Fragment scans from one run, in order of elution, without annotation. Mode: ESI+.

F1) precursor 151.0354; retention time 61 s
++++ > 50 %: 68.9821; 110.0089. +++ 15–50 %: 66.0188; 82.0138; 86.9929; 111.0099; 128.0194. ++ 4–15 %: 67.0200; 68.0165; 69.9829; 70.9797; 83.0151; 96.9884; 112.0067.

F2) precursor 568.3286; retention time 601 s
++++ > 50 %: 184.0736. +++ 15–50 %: 86.0964; 125.0001. ++ 4–15 %: 185.0764. + ≤ 4 %: 104.1082; 568.3227.

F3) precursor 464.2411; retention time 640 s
++++ > 50 %: 184.0735. +++ 15–50 %: 86.0963. ++ 4–15 %: 98.9840; 125.0000; 185.0773.

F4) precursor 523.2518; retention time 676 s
++++ > 50 %: 523.2513. ++ 4–15 %: 184.0731. + ≤ 4 %: 104.1075.

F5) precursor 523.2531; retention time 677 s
++++ > 50 %: 523.2510. ++ 4–15 %: 184.0734.

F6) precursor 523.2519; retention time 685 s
++++ > 50 %: 523.2513. ++ 4–15 %: 104.1068; 184.0734; 521.2349.

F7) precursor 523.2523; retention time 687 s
++++ > 50 %: 523.2512. ++ 4–15 %: 184.0734; 521.2350. + ≤ 4 %: 104.1075; 125.0002.

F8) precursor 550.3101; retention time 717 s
++++ > 50 %: 184.0736. +++ 15–50 %: 86.0965; 125.0002. ++ 4–15 %: 185.0771.

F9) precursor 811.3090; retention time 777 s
++++ > 50 %: 425.1362. +++ 15–50 %: 409.1623; 426.1399. ++ 4–15 %: 410.1653; 427.1359.

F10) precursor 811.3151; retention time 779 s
++++ > 50 %: 425.1364. +++ 15–50 %: 409.1625; 426.1396. ++ 4–15 %: 410.1658; 427.1377.

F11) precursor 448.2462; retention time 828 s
++++ > 50 %: 409.1756. +++ 15–50 %: 307.2280. ++ 4–15 %: 308.2298; 331.1305; 410.1786.

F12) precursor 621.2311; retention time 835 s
++++ > 50 %: 227.9264; 621.2320. +++ 15–50 %: 210.9203; 212.9147; 225.9305; 228.9107; 229.9221; 243.9418; 245.9378; 246.9209; 247.9328; 254.9259; 267.9418; 269.9378.

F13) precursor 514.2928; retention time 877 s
++++ > 50 %: 184.0733. +++ 15–50 %: 86.0961; 124.9997. ++ 4–15 %: 98.9840; 185.0766; 512.2899.

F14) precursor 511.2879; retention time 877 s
++++ > 50 %: 511.2879. +++ 15–50 %: 184.0734. + ≤ 4 %: 86.0963; 146.9818.

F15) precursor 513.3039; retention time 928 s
++++ > 50 %: 513.3035. +++ 15–50 %: 184.0734. ++ 4–15 %: 124.9999. + ≤ 4 %: 86.0962.

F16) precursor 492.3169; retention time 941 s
++++ > 50 %: 184.0735. ++ 4–15 %: 86.0964; 98.9843; 125.0000; 185.0769.

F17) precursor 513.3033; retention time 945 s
++++ > 50 %: 513.3033. +++ 15–50 %: 184.0736. ++ 4–15 %: 86.0960; 104.1074. + ≤ 4 %: 125.0004.

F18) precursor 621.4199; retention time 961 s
++++ > 50 %: 227.9268; 228.9105; 621.4188. +++ 15–50 %: 210.9204; 212.9153; 229.9225; 243.9395; 245.9374; 246.9208; 247.9332; 267.9415.

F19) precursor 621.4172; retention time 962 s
++++ > 50 %: 212.9160; 227.9266; 621.4179. +++ 15–50 %: 225.9310; 228.9111; 229.9223; 232.9218; 243.9406; 245.9357; 246.9203; 247.9333; 267.9409; 274.9340; 289.9434.

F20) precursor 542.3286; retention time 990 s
++++ > 50 %: 184.0734. +++ 15–50 %: 86.0962; 124.9998; 146.9817; 481.2330. ++ 4–15 %: 81.0695; 98.9854; 104.1076; 335.2584; 357.2403; 482.2353; 540.3067. + ≤ 4 %: 67.0544; 336.2615.

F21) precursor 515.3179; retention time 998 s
++++ > 50 %: 184.0734. +++ 15–50 %: 124.9996. ++ 4–15 %: 86.0964. + ≤ 4 %: 98.9842; 515.3170.

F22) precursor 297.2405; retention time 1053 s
++++ > 50 %: 297.2405. ++ 4–15 %: 74.0967.

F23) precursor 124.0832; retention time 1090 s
++++ > 50 %: 124.0870. +++ 15–50 %: 122.0968. ++ 4–15 %: 83.0602.

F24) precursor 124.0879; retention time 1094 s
++++ > 50 %: 124.0870. +++ 15–50 %: 122.0963.

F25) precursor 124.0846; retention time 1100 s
++++ > 50 %: 124.0870. +++ 15–50 %: 122.0967. ++ 4–15 %: 83.0602.

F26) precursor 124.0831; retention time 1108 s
++++ > 50 %: 122.0963. +++ 15–50 %: 83.0606.

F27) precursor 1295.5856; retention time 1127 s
++++ > 50 %: 659.2868. +++ 15–50 %: 660.2894. ++ 4–15 %: 661.2926; 977.4355; 977.9378; 978.4394; 1295.5829.

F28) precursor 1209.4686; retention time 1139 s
++++ > 50 %: 605.2386. +++ 15–50 %: 499.2118; 500.2196; 501.2270; 529.2219; 603.2217; 606.2408. ++ 4–15 %: 485.1952; 486.2030; 490.2350; 502.2306; 530.2263; 604.2269; 607.2449.

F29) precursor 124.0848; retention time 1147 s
++++ > 50 %: 124.0870. +++ 15–50 %: 122.0963. ++ 4–15 %: 83.0605.

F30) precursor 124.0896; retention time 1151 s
++++ > 50 %: 124.0871. +++ 15–50 %: 122.0966. ++ 4–15 %: 83.0605; 106.0657.

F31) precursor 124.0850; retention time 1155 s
++++ > 50 %: 124.0872. +++ 15–50 %: 122.0966. ++ 4–15 %: 83.0604.

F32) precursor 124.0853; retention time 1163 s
++++ > 50 %: 124.0868. +++ 15–50 %: 122.0964. ++ 4–15 %: 83.0601; 106.0652.

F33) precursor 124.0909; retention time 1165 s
++++ > 50 %: 124.0870. +++ 15–50 %: 122.0963. ++ 4–15 %: 83.0606; 106.0655.

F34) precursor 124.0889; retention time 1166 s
++++ > 50 %: 124.0873. +++ 15–50 %: 122.0967. ++ 4–15 %: 83.0603.

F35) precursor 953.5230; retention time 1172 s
++++ > 50 %: 953.5236. + ≤ 4 %: 651.2992.

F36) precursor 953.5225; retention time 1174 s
++++ > 50 %: 953.5223. + ≤ 4 %: 85.0280; 91.0544; 97.0283; 651.3007.

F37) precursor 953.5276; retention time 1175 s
++++ > 50 %: 953.5221. + ≤ 4 %: 651.2964.

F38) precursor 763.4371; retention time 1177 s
++++ > 50 %: 763.4370. ++ 4–15 %: 90.9764; 489.2438.

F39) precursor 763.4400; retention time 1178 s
++++ > 50 %: 763.4382. ++ 4–15 %: 226.9512.

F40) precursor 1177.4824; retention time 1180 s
++++ > 50 %: 589.2446. +++ 15–50 %: 457.2385; 485.2326; 513.2275; 590.2482. ++ 4–15 %: 458.2428; 483.2164; 484.2240; 486.2397; 502.2354; 514.2318; 529.2255; 545.2543; 591.2517.

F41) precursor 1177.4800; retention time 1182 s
++++ > 50 %: 589.2455. +++ 15–50 %: 457.2384; 485.2331; 513.2292; 590.2489. ++ 4–15 %: 458.2445; 483.2185; 484.2250; 486.2395; 502.2360; 514.2323; 529.2241; 545.2567; 591.2524.

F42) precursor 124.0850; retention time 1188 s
++++ > 50 %: 124.0872. +++ 15–50 %: 122.0964. ++ 4–15 %: 83.0606.

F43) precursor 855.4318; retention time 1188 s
++++ > 50 %: 629.4173. +++ 15–50 %: 630.4213. ++ 4–15 %: 345.2038; 399.2526; 631.4227; 855.4352.

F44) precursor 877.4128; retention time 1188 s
++++ > 50 %: 877.4142. ++ 4–15 %: 329.0282.

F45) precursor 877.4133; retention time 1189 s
++++ > 50 %: 877.4147. ++ 4–15 %: 329.0289; 575.1903.

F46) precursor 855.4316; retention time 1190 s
++++ > 50 %: 629.4167. +++ 15–50 %: 630.4201. ++ 4–15 %: 345.2031; 399.2506; 625.2610; 631.4214; 855.4302.

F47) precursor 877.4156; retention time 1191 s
++++ > 50 %: 877.4141.

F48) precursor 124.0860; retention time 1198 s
++++ > 50 %: 124.0869. +++ 15–50 %: 122.0963.

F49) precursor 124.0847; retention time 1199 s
++++ > 50 %: 124.0872. +++ 15–50 %: 122.0965. ++ 4–15 %: 83.0603. + ≤ 4 %: 106.0653.

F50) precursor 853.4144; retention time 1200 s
++++ > 50 %: 853.4146. ++ 4–15 %: 329.0279. + ≤ 4 %: 270.9859; 575.1881; 783.4293.

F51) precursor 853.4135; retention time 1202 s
++++ > 50 %: 853.4134. ++ 4–15 %: 329.0275; 575.1899. + ≤ 4 %: 125.9359; 198.9650; 270.9861; 576.1943; 605.2357.

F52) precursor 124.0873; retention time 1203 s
++++ > 50 %: 124.0871. +++ 15–50 %: 122.0963.

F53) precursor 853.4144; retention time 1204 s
++++ > 50 %: 853.4133. ++ 4–15 %: 329.0275; 575.1885. + ≤ 4 %: 168.9538; 198.9640; 228.9746; 270.9860; 286.9821; 605.2355.

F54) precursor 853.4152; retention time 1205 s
++++ > 50 %: 853.4141. ++ 4–15 %: 329.0284. + ≤ 4 %: 228.9762; 270.9863; 575.1898; 576.1945; 605.2363.

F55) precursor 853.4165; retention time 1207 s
++++ > 50 %: 853.4152. + ≤ 4 %: 270.9876; 329.0291; 575.1912; 605.2365.

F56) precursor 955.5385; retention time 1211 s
++++ > 50 %: 955.5382. + ≤ 4 %: 85.0282; 653.3124.

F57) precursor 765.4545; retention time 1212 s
++++ > 50 %: 765.4542. ++ 4–15 %: 489.2460. + ≤ 4 %: 763.4940.

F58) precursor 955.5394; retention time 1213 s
++++ > 50 %: 955.5389. + ≤ 4 %: 653.3146.

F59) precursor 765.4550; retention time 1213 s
++++ > 50 %: 765.4556. ++ 4–15 %: 91.0545; 489.2483; 763.4960.

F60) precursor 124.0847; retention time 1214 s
++++ > 50 %: 124.0872. +++ 15–50 %: 122.0967. ++ 4–15 %: 82.0651; 83.0605.

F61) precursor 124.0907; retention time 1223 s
++++ > 50 %: 124.0872. +++ 15–50 %: 122.0967. ++ 4–15 %: 83.0604. + ≤ 4 %: 77.0390; 79.0541.

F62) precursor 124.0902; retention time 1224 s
++++ > 50 %: 124.0872. +++ 15–50 %: 122.0966. + ≤ 4 %: 83.0602.

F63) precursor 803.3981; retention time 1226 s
++++ > 50 %: 803.3988. +++ 15–50 %: 184.0739. ++ 4–15 %: 270.9872; 329.0290.

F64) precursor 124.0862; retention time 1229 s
++++ > 50 %: 124.0870. +++ 15–50 %: 122.0964. ++ 4–15 %: 83.0600. + ≤ 4 %: 106.0651.

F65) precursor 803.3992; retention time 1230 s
++++ > 50 %: 803.3983. ++ 4–15 %: 184.0736. + ≤ 4 %: 270.9864; 329.0275; 555.2199; 575.1907.

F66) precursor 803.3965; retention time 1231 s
++++ > 50 %: 803.3978. ++ 4–15 %: 184.0733. + ≤ 4 %: 270.9861; 286.9799; 329.0276; 555.2208; 575.1905.

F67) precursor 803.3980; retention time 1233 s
++++ > 50 %: 803.3978. ++ 4–15 %: 184.0734; 329.0279. + ≤ 4 %: 270.9864; 555.2193; 575.1895.

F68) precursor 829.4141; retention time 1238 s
++++ > 50 %: 829.4147. ++ 4–15 %: 226.9519; 575.1884.

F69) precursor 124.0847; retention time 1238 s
++++ > 50 %: 124.0869. +++ 15–50 %: 122.0965. ++ 4–15 %: 83.0605. + ≤ 4 %: 106.0648; 107.0730.

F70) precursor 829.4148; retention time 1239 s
++++ > 50 %: 829.4139. + ≤ 4 %: 329.0276; 575.1896; 581.2383.

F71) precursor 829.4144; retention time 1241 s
++++ > 50 %: 829.4152. ++ 4–15 %: 329.0280. + ≤ 4 %: 270.9865; 767.4714; 768.4745.

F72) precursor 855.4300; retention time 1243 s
++++ > 50 %: 855.4300. ++ 4–15 %: 329.0281.

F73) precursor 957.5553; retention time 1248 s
++++ > 50 %: 957.5542.

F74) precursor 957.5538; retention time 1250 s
++++ > 50 %: 957.5537. + ≤ 4 %: 67.0541; 69.0334; 73.0282; 81.0703; 85.0283; 95.0854; 97.0285; 105.0697; 405.1379; 655.3288; 705.3441.

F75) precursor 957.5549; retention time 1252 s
++++ > 50 %: 957.5542. + ≤ 4 %: 61.0282; 67.0543; 69.0336; 73.0286; 81.0329; 81.0700; 85.0287; 91.0394; 95.0856; 97.0286; 101.0234; 243.0849; 655.3303.

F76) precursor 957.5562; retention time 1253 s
++++ > 50 %: 957.5549. + ≤ 4 %: 67.0539; 69.0338; 73.0284; 85.0289; 97.0287; 655.3289.

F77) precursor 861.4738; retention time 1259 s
++++ > 50 %: 793.4863. +++ 15–50 %: 794.4908. ++ 4–15 %: 795.4939; 859.5687.

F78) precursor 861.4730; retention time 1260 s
++++ > 50 %: 793.4858. +++ 15–50 %: 794.4898; 795.4923. + ≤ 4 %: 859.5689.

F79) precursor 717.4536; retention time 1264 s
++++ > 50 %: 717.4541. ++ 4–15 %: 489.2458. + ≤ 4 %: 469.2779.

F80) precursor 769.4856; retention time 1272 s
++++ > 50 %: 769.4862. ++ 4–15 %: 90.9773; 95.0858; 226.9512; 362.9264.

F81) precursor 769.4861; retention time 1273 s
++++ > 50 %: 769.4857. ++ 4–15 %: 226.9513; 491.2602. + ≤ 4 %: 90.9764; 362.9268.

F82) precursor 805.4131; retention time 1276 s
++++ > 50 %: 805.4141. ++ 4–15 %: 803.5963.

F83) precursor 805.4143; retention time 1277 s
++++ > 50 %: 805.4147. ++ 4–15 %: 329.0287; 577.2065; 803.5945. + ≤ 4 %: 270.9854.

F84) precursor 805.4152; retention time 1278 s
++++ > 50 %: 805.4135. ++ 4–15 %: 329.0276; 577.2044; 803.5927. + ≤ 4 %: 270.9856; 555.2199.

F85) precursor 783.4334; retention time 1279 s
++++ > 50 %: 557.4172. +++ 15–50 %: 558.4208; 783.4307. ++ 4–15 %: 325.2355; 551.2491; 559.4267; 573.2336.

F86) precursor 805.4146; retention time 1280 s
++++ > 50 %: 805.4144. ++ 4–15 %: 329.0286. + ≤ 4 %: 270.9850; 555.2203; 577.2056; 803.5947.

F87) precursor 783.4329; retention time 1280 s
++++ > 50 %: 557.4175. +++ 15–50 %: 558.4214; 783.4333. ++ 4–15 %: 325.2357; 347.2194; 551.2518; 559.4243; 573.2340.

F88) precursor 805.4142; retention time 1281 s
++++ > 50 %: 805.4143. ++ 4–15 %: 329.0276; 803.5925. + ≤ 4 %: 270.9863; 555.2199; 577.2051.

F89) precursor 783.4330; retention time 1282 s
++++ > 50 %: 557.4173. +++ 15–50 %: 558.4204; 783.4313. ++ 4–15 %: 325.2344; 347.2193; 551.2490; 559.4223; 573.2331. + ≤ 4 %: 552.2512.

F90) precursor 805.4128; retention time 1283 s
++++ > 50 %: 805.4149. ++ 4–15 %: 803.5955. + ≤ 4 %: 270.9858; 329.0284; 555.2215; 577.2056.

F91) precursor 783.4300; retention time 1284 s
++++ > 50 %: 557.4182. +++ 15–50 %: 558.4205; 783.4318. ++ 4–15 %: 164.9212; 232.9075; 325.2349; 551.2498; 559.4219; 573.2362.

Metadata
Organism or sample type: Pseudo-nitzschia multistriata
Mass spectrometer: Bruker Daltonics maXis series
Material: cell pellet endo-metabolites
Medium: artificial sea water
Project: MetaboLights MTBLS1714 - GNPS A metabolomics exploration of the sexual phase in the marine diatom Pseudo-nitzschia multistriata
